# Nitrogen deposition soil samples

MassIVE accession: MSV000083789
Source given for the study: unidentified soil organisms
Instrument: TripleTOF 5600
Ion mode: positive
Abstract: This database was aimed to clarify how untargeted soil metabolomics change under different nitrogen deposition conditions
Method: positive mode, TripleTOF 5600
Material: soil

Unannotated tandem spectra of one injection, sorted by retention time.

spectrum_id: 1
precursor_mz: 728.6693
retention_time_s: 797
peaks:
  105.0721: 4
  271.2018: 4
  366.3635: 6
  381.3781: 11
  382.3900: 21
  384.3268: 41
  386.3470: 84
  401.3368: 10
  401.3648: 17
  403.3727: 37
  565.5159: 6
  646.6132: 5
  647.6329: 59
  665.5931: 100
  665.6400: 7
  665.6653: 13
  669.6284: 80
  683.6478: 76
  683.6825: 14
  693.6197: 21
  693.6635: 5
  711.6539: 10

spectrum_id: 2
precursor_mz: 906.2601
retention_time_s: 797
peaks:
  221.0801: 14
  281.0526: 16
  341.0157: 13
  341.0254: 4
  355.0700: 53
  384.3242: 4
  400.9946: 7
  429.0913: 79
  429.1120: 5
  503.0926: 12
  575.4816: 11
  723.5959: 22
  723.6374: 5
  724.5698: 12
  724.6063: 15
  724.6325: 19
  861.5092: 13
  889.4000: 7
  906.2561: 100

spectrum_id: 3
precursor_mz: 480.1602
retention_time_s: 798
peaks:
  107.0507: 4
  107.9666: 7
  133.0827: 4
  147.0782: 8
  181.0843: 5
  207.0309: 7
  223.0616: 7
  253.1482: 4
  281.0526: 11
  297.0883: 4
  339.2503: 5
  371.0973: 7
  381.2959: 6
  395.1844: 100
  480.1563: 7

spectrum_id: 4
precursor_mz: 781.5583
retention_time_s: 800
peaks:
  646.6339: 30
  664.6334: 7
  681.6494: 5
  682.6531: 30
  723.5990: 100
  724.6061: 6
  781.5526: 30

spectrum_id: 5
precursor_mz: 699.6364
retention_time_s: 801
peaks:
  105.0708: 10
  355.3024: 5
  382.3096: 20
  384.3234: 29
  386.3373: 6
  399.3427: 31
  400.3462: 10
  401.3492: 27
  403.3598: 4
  417.3453: 8
  417.3798: 4
  557.2379: 6
  620.5229: 14
  640.5910: 4
  663.5795: 100
  663.6283: 17
  664.5773: 7
  665.5939: 14
  681.5686: 13
  681.6055: 52
  681.6473: 16
  683.5947: 6

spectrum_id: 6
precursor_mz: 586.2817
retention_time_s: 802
peaks:
  43.0587: 6
  89.0592: 18
  105.0744: 9
  107.0449: 34
  133.0863: 21
  163.0739: 61
  195.0361: 23
  237.0958: 18
  262.2161: 5
  569.3845: 29
  569.4344: 100

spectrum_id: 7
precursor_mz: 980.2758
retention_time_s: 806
peaks:
  147.0668: 6
  207.0358: 7
  221.0833: 16
  281.0508: 34
  295.0885: 3
  295.1050: 3
  340.9994: 3
  341.0225: 17
  353.1393: 3
  355.0700: 44
  355.0965: 3
  415.0349: 9
  429.0871: 49
  503.1024: 25
  895.4890: 4
  963.2113: 6
  963.8821: 6
  980.2740: 100

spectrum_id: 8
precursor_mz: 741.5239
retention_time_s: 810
peaks:
  365.3632: 5
  381.3849: 14
  382.3860: 18
  494.4926: 44
  512.5026: 19
  645.6274: 8
  646.6295: 100
  664.6255: 10
  664.6505: 20
  681.6415: 12
  682.6506: 81

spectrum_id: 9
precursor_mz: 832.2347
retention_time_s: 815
peaks:
  147.0661: 6
  221.0862: 21
  267.0029: 12
  281.0518: 41
  341.0223: 19
  355.0701: 100
  415.0273: 6
  415.0489: 6
  429.0810: 14
  429.1156: 5
  503.1164: 10
  577.1350: 6
  620.6038: 4
  620.6292: 4
  638.5984: 5
  665.5741: 6
  665.6014: 5
  701.6307: 5
  832.2343: 95

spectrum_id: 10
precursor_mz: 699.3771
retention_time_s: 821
peaks:
  382.3121: 15
  384.3253: 27
  399.3385: 19
  401.3521: 21
  417.3729: 5
  663.5824: 100
  681.5950: 50
  681.6369: 10
  699.3740: 11

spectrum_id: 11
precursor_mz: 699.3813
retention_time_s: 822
peaks:
  382.3091: 12
  384.3124: 5
  384.3277: 33
  387.3325: 4
  399.3346: 29
  400.3267: 4
  400.3643: 6
  401.3548: 30
  416.3867: 4
  663.5818: 100
  681.6026: 55
  681.6596: 7
  682.4695: 6
  699.3781: 7

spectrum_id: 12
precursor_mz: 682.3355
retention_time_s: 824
peaks:
  100.1127: 4
  364.3578: 5
  365.3602: 6
  381.3835: 18
  382.3868: 24
  645.6285: 6
  646.6302: 100
  664.6419: 27

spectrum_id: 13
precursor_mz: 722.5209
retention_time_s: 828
peaks:
  89.0594: 24
  133.0880: 23
  177.1121: 19
  247.2065: 18
  291.2323: 19
  317.2416: 13
  381.3909: 41
  386.3427: 36
  439.2000: 13
  495.2668: 100
  551.2943: 15
  551.3283: 38
  607.3989: 18
  645.6281: 96
  647.6387: 31
  649.6656: 70
  663.4358: 83
  663.4710: 33
  663.6086: 25
  663.6467: 63
  663.6796: 19
  667.6024: 15
  669.6092: 52
  687.6224: 17
  705.4632: 56
  705.5001: 51
  705.6246: 60
  705.6638: 13

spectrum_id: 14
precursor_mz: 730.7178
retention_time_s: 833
peaks:
  384.3257: 25
  386.3419: 37
  401.3532: 16
  403.3683: 15
  667.6111: 100
  685.6192: 39
  694.6232: 5
  695.6446: 7

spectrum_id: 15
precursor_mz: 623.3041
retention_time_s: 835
peaks:
  107.9703: 1
  265.2557: 2
  361.3362: 2
  395.1894: 1
  564.4552: 2
  623.3033: 100

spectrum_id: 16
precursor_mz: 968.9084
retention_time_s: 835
peaks:
  384.3240: 10
  386.3391: 17
  401.3514: 20
  402.3662: 9
  403.3694: 15
  666.6040: 18
  667.6074: 100
  668.6092: 17
  668.6307: 6
  679.5797: 14
  951.8223: 4
  951.8923: 60

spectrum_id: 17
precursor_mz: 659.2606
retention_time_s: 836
peaks:
  105.0716: 20
  358.3162: 74
  359.3133: 62
  375.3231: 95
  385.3273: 13
  385.3440: 51
  386.3442: 77
  387.3504: 52
  545.2018: 76
  629.2366: 16
  640.5879: 33
  641.6154: 66
  642.5797: 66
  642.6251: 100

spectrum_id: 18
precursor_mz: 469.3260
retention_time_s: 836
peaks:
  329.1711: 7
  409.1990: 15
  469.3304: 100

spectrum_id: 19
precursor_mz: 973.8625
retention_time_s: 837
peaks:
  689.5776: 1
  689.6129: 2
  739.5661: 10
  739.5870: 8
  739.6309: 2
  973.8592: 100

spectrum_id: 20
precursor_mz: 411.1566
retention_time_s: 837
peaks:
  80.9449: 3
  217.0232: 18
  353.1452: 36
  411.1588: 100

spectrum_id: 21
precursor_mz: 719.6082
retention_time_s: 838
peaks:
  384.3257: 17
  385.3270: 17
  401.3535: 10
  402.3542: 17
  666.5961: 100
  684.6046: 23
  702.6202: 43
  707.6086: 19
  719.6160: 21

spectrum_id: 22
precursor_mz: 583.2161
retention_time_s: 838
peaks:
  163.0791: 5
  164.0726: 2
  195.0419: 4
  257.1317: 2
  283.2799: 1
  330.1717: 3
  413.1922: 2
  498.1670: 3
  498.1889: 2
  498.2014: 10
  515.2006: 29
  583.2161: 100

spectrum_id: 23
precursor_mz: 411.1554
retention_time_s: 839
peaks:
  80.9524: 6
  89.0584: 1
  217.0130: 9
  217.1002: 1
  353.1347: 8
  411.1517: 100

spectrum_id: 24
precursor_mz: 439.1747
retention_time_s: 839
peaks:
  80.0500: 29
  80.0623: 4
  133.0697: 7
  163.0764: 10
  276.2340: 24
  318.2785: 3
  354.1366: 14
  360.3273: 6
  371.1451: 37
  439.1733: 100

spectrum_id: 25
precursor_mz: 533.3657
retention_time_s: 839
peaks:
  73.0299: 1
  533.3622: 100

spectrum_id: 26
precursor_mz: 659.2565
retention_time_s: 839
peaks:
  105.0693: 17
  269.2144: 7
  358.3176: 26
  359.3133: 47
  360.3140: 22
  385.3413: 9
  386.3429: 9
  387.3430: 9
  575.2686: 11
  601.2081: 17
  641.5699: 17
  641.6039: 23
  642.5975: 100

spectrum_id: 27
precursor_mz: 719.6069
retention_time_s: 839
peaks:
  384.3262: 15
  385.3286: 13
  401.3568: 12
  402.3535: 18
  666.6008: 100
  684.6131: 18
  702.6191: 48
  719.6105: 46

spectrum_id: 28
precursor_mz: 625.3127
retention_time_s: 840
peaks:
  307.3138: 5
  557.2595: 15
  625.3109: 100

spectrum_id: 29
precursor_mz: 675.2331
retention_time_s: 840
peaks:
  105.0707: 4
  335.1334: 3
  359.3108: 15
  375.3428: 9
  376.3417: 3
  384.3322: 9
  385.3199: 6
  401.3341: 21
  640.5797: 57
  657.5602: 6
  658.6053: 27
  675.2277: 100

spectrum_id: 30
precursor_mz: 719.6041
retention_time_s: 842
peaks:
  384.3285: 23
  385.3331: 28
  401.3506: 14
  402.3561: 20
  666.6034: 100
  684.6092: 21
  702.6232: 54
  719.6066: 45
